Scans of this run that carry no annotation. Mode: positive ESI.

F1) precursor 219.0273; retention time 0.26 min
219.027 999
104.071 675
172.096 320
116.069 303
146.023 303
200.044 248
209.050 222
87.043 213
84.964 149
121.027 141
199.010 141
145.054 137
171.001 137
208.065 132
203.028 128
161.011 124
217.045 124
85.030 115
188.046 115
157.043 102
199.992 102
128.076 98
84.079 94
97.023 94
102.968 90
152.020 90
115.024 85
98.032 73

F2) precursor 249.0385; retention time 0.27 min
104.107 999
105.111 201
247.206 134
179.031 83
214.044 72
152.028 58
181.097 58
171.042 51
247.153 49
216.017 46
192.057 33
131.062 32
144.100 32
185.053 32
93.055 30
233.028 30
189.021 26

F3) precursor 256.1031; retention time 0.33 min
203.055 999
129.017 323
157.013 322
175.060 262
221.067 191
147.028 135
129.055 132
157.051 121
215.057 109
163.062 107
204.057 95
238.091 80
229.051 66
119.037 65
147.064 61
222.068 50
202.992 46
200.038 45
217.965 44
120.036 40
233.015 40
234.857 40
129.103 38
143.121 37
128.025 36
133.044 36
252.995 36
103.039 34

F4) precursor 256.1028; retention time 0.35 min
203.055 999
129.020 355
175.059 261
221.065 154
204.062 98
238.090 98
157.049 87
157.017 85
115.037 81
176.065 81
155.037 79
239.110 71
129.057 70
159.997 63
194.956 60
222.071 59
85.030 55
184.073 55
217.041 52
168.979 51
97.027 49
99.010 49
199.055 47
175.019 46
119.037 44
147.027 44
147.059 44
184.988 44

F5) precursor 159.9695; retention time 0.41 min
159.969 999
142.974 140
141.961 122
113.962 111
115.979 107
142.958 74
91.958 48
141.995 44

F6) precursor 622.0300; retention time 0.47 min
622.027 999
540.006 102
331.951 59
558.020 56
413.982 42
476.009 39
415.961 35
254.925 33
246.981 30
290.930 28
559.034 27
329.954 27
477.991 27
204.974 21
269.996 21
289.943 21
132.101 20
162.963 20
352.855 20
519.004 20
213.031 19
451.954 19
512.005 19
571.169 19
185.001 18
396.948 18
457.957 18
125.993 17

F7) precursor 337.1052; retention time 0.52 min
337.103 999
169.042 107
151.100 98
119.984 92
204.022 82
160.986 76
175.058 76
99.046 73
172.991 73
172.078 70
276.042 70
291.048 70
322.123 70
226.045 66
232.968 66
255.043 66
136.032 63
208.971 63
268.138 63
156.937 60
183.005 60
216.979 57
237.990 51
239.016 51
159.059 44
246.950 38

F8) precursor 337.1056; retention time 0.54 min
337.102 999
216.995 103
143.072 88
309.082 88
217.948 85
223.038 79
116.070 73
135.082 73
220.893 67
272.915 67
216.938 64
275.925 64
293.003 64
311.859 64
189.008 62
85.969 59
213.051 59
305.210 59
113.058 56
152.955 56
242.935 47
280.997 47
291.069 44
234.996 41
335.120 41

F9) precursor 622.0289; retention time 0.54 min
622.026 999
540.000 120
477.999 115
329.942 65
399.131 60
455.987 55
391.977 51
289.089 47
351.958 45
603.034 45
244.913 43
269.934 43
445.003 43
490.931 43
227.928 41
393.969 40
336.951 38
349.955 37
413.969 36
285.957 35
187.027 34
149.948 31
245.944 30
265.957 29
519.559 29
331.880 28
334.979 28
351.927 28

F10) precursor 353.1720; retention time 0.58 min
353.169 999
160.077 640
148.076 181
310.132 177
351.060 109
191.117 98
322.120 88
203.029 84
221.041 82
307.044 81
323.066 78
263.044 76
341.074 60
233.043 53
137.028 47
144.983 45
204.983 43
306.997 42
342.088 42
179.023 40
303.129 40
201.088 37
130.067 36
311.134 36
298.980 34
111.041 33
115.051 33
219.077 31

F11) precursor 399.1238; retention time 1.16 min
399.126 999
337.106 144
172.998 132
323.074 132
337.132 129
241.958 117
285.135 114
231.978 102
238.008 102
365.125 102
145.000 98
361.030 95
395.881 91
397.083 91
397.108 87
373.043 83
239.100 79
397.017 79
221.098 76
344.069 76
200.110 72
206.059 68
378.016 68
383.016 68
97.027 64
337.064 64
313.053 61
172.087 53

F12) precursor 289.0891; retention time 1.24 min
289.088 999
243.047 194
285.016 136
267.000 128
229.082 91
215.048 81
167.038 75
155.970 68
127.041 63
201.040 58
247.026 58
121.052 50
179.140 50
187.057 50
200.052 48
228.023 48
139.005 45
264.913 45
282.087 45
244.966 43
175.041 40
231.089 38
231.065 35

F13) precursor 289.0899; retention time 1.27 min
289.090 999
243.047 482
214.086 156
280.080 144
229.051 133
285.014 133
287.133 125
225.069 114
271.078 99
175.040 95
251.057 95
127.011 91
161.012 91
208.993 91
183.212 87
267.094 87
126.090 84
136.909 84
245.115 84
215.055 80
287.099 80
138.097 76
229.079 76
169.005 72
262.937 72
267.000 72
223.759 68
243.100 65

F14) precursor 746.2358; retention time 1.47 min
261.060 999
171.066 395
201.041 364
265.153 316
127.039 288
429.115 234
347.134 177
85.030 161
746.244 161
411.110 155
322.112 149
147.061 139
177.910 123
343.031 123
389.196 120
665.097 120
447.118 111
177.057 101
367.180 101
434.128 101
175.038 98
183.027 98
208.044 98
267.170 98
422.107 98
221.089 95
311.112 95
590.663 95

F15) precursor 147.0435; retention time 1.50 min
147.043 999
119.050 331
91.057 115
128.952 108
130.009 72
124.007 61

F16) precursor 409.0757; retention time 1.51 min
409.072 999
177.056 330
199.037 268
136.062 174
233.024 141
145.027 139
245.100 73
367.104 63
377.150 63
195.084 47
105.031 45
391.059 44
197.071 39
215.016 38
389.130 37
149.065 36
163.065 36
250.992 36
118.036 34
201.062 33
239.001 33
144.945 32
179.068 32
327.108 32
85.027 31
131.086 31
185.086 31
186.100 31

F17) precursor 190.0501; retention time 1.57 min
190.052 999
162.056 438
172.034 234
172.993 179
116.968 153
149.978 128
116.041 119
124.953 102
167.978 94
183.971 68
144.058 60
90.030 51
163.106 51

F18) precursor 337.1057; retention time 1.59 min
337.103 999
287.167 56
335.169 56
243.043 54
328.091 54
214.981 52
255.094 52
195.162 50
234.122 50
243.075 48
219.982 46
86.098 44
215.875 40
177.045 38
240.994 38
279.054 38
243.026 35
314.890 35
119.049 33
143.005 33
153.056 33
260.092 33
303.041 33
185.034 31
319.136 31
307.033 29
151.040 21

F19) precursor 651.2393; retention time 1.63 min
265.154 999
337.054 850
177.055 803
651.248 323
266.158 152
338.061 108
337.103 106
169.097 88
265.121 70
152.074 62
149.062 60
178.060 53
441.201 53
508.735 44
145.029 41
83.950 39
399.048 39
250.173 38
406.041 37
424.182 37
649.141 36
313.060 34
423.193 34
497.606 34
101.026 33
150.064 33
267.104 32
297.029 32

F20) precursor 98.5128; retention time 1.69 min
98.512 999
87.005 404
96.013 290
78.493 152
87.084 80

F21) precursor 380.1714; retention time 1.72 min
105.035 999
185.114 975
203.122 952
176.058 836
165.094 790
342.231 720
291.170 697
249.062 650
273.080 650
279.111 650
121.067 627
216.109 604
334.120 581
117.088 534
141.066 534
290.137 534
165.069 511
195.005 511
198.136 511
216.970 511
245.113 511
275.195 511
295.102 488
117.033 464
167.104 464
304.797 464
219.125 441
203.163 418

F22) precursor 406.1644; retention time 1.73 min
259.112 999
406.166 913
177.055 549
174.094 230
216.069 177
156.085 173
404.164 163
162.019 160
145.028 159
260.115 149
331.130 147
313.125 101
391.152 97
279.022 87
271.110 86
373.147 84
144.010 77
262.104 77
316.134 77
227.098 69
177.033 67
233.023 66
199.031 63
277.126 63
199.047 61
225.117 61
233.064 61
117.035 53

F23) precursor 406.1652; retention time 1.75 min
177.055 999
259.112 488
406.165 343
162.023 252
145.030 184
178.059 175
262.112 109
277.124 88
279.137 81
174.096 78
179.056 63
144.011 62
233.024 54
130.048 54
333.152 51
149.060 51
157.069 44
216.068 44
146.032 43
159.082 40
130.071 39
116.017 37
156.087 32
331.136 32
98.097 30
260.098 29
147.033 29
117.037 28

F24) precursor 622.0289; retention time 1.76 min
622.028 999
619.162 207
620.180 94
177.058 77
311.951 76
212.104 69
601.144 69
540.011 64
558.032 55
167.038 46
291.940 45
352.941 45
603.176 44
338.037 40
248.990 39
279.084 39
374.957 37
309.958 35
477.975 35
589.255 35
121.065 34
147.027 34
245.128 34
331.950 34
303.051 33
366.086 33
245.935 32
105.092 31

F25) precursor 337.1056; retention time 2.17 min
337.104 999
195.102 519
153.071 100
153.088 100
127.036 90
177.089 90
213.115 77
299.113 77
247.054 75
130.054 71
83.052 69
335.155 65
147.074 63
121.106 59
161.038 59
95.049 57
119.048 55
183.104 55
150.062 53
159.087 53
129.089 51
177.063 49
154.084 47
289.015 47
297.168 47
86.064 45
99.083 45
265.916 45

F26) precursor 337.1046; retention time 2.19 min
337.105 999
250.104 152
263.001 113
319.057 113
255.299 110
305.095 89
325.073 89
175.102 81
207.135 81
184.071 78
301.122 75
177.044 66
317.109 66
294.081 63
327.056 63
227.124 57
269.130 57
119.052 54
271.005 54
250.992 48
154.095 45
239.089 42
321.100 42
329.040 42
191.019 39
253.080 39
316.984 36

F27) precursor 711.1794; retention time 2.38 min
711.187 999
367.080 494
355.083 397
693.163 371
573.130 325
709.227 292
487.144 256
694.287 249
410.099 220
351.077 188
457.136 188
433.115 184
339.099 177
307.093 166
478.172 166
657.165 166
421.092 159
693.207 159
337.076 151
445.097 151
175.044 148
456.132 148
433.090 144
579.142 141
209.075 137
369.110 137
451.106 137
383.079 133

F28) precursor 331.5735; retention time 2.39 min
149.061 999
319.049 483
85.068 133
313.075 130
320.067 106
194.993 91
291.042 91
189.034 87
253.027 81
150.969 72
207.062 72
271.107 72
322.100 72
312.053 69
320.045 69
309.031 66
127.038 63
271.026 63
287.071 63
289.048 60
177.005 57
219.144 57
240.056 57
271.065 57
308.107 57
205.037 54
259.988 54
174.946 51

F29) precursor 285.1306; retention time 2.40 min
285.133 999
235.068 107
264.083 100
158.997 73
112.986 66
267.066 66
211.077 61
95.083 54
173.927 54
184.112 54
283.251 49
139.035 46
167.071 46
233.075 46
266.789 46
161.017 44
197.980 42
174.967 37
274.209 32

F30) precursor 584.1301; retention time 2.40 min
584.134 999
455.097 828
437.085 516
387.041 436
405.054 433
313.071 340
415.101 331
369.120 290
335.047 273
207.060 268
175.040 226
518.107 224
283.057 204
314.070 188
208.076 179
581.149 163
467.102 157
370.130 155
189.088 141
351.022 141
433.108 130
582.168 130
417.048 127
147.043 124
489.077 121
353.097 116
406.046 116
458.086 113

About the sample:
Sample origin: Citrus sinensis
MS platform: maXis 4G
Preparation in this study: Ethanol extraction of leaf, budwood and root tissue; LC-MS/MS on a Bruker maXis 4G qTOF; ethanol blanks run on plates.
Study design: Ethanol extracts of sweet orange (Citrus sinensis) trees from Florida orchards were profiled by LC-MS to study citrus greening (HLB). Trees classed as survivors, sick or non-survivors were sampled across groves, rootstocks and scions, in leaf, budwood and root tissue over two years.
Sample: disease rating: 1; setting: orchard grove; health: Non-Survivor; material: Leaf; extract: ethanol; genotype: rootstock 897 (Cleo x Flying Dragon Trifoliate); strain: Ruby Red scion
Study: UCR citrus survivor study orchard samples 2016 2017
